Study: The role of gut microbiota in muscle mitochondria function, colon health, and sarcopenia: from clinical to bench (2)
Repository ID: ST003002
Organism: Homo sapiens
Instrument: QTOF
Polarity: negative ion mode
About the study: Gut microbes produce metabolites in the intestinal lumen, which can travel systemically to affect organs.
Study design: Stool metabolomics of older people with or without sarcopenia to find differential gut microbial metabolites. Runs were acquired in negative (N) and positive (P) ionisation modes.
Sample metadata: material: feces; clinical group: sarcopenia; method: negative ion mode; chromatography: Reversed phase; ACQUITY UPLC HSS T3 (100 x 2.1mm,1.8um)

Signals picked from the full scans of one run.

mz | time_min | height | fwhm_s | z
447.916 | 0.15 | 2.3e2 | 4 | -
155.977 | 0.16 | 3.3e2 | 5 | -
197.963 | 0.25 | 2.8e2 | 3 | -
605.885 | 0.28 | 3.4e2 | 6 | -
96.959 | 0.28 | 3.2e2 | 2 | -
197.962 | 0.38 | 3.7e2 | 11 | -
299.906 | 0.40 | 3.9e2 | 24 | -
103.977 | 0.40 | 2.7e2 | 7 | -
379.921 | 0.48 | 2.7e2 | 3 | -
628.871 | 0.50 | 3.0e2 | 3 | -
197.962 | 0.57 | 3.4e2 | 7 | -
103.976 | 0.59 | 3.7e2 | 5 | -
656.882 | 0.62 | 3.8e2 | 11 | -
327.920 | 0.62 | 3.0e2 | 3 | -
628.870 | 0.63 | 3.4e2 | 4 | -
130.943 | 0.68 | 1.3e3 | 3 | -
254.997 | 0.68 | 7.3e2 | 3 | -
205.997 | 0.68 | 6.9e2 | 2 | -
145.967 | 0.68 | 4.3e2 | 2 | -
291.988 | 0.69 | 1.7e3 | 3 | -
207.967 | 0.69 | 1.1e3 | 3 | -
425.039 | 0.69 | 1.0e3 | 3 | -
286.003 | 0.69 | 9.0e2 | 3 | -
232.975 | 0.69 | 7.5e2 | 3 | -
318.051 | 0.69 | 7.4e2 | 2 | -
507.042 | 0.69 | 7.3e2 | 2 | -
147.946 | 0.69 | 5.5e2 | 3 | -
173.962 | 0.69 | 5.2e2 | 3 | -
247.982 | 0.69 | 4.5e2 | 2 | -
180.949 | 0.69 | 2.9e2 | 4 | -
523.016 | 0.70 | 1.4e3 | 3 | -
162.940 | 0.70 | 7.3e2 | 2 | -
230.076 | 0.70 | 6.9e2 | 4 | -
605.019 | 0.70 | 6.5e2 | 2 | -
383.979 | 0.70 | 5.8e2 | 2 | -
525.016 | 0.70 | 5.8e2 | 3 | -
194.989 | 0.70 | 5.2e2 | 3 | -
303.086 | 0.70 | 2.4e2 | 2 | -
447.034 | 0.70 | 1.2e3 | 3 | -
243.075 | 0.70 | 1.1e3 | 3 | -
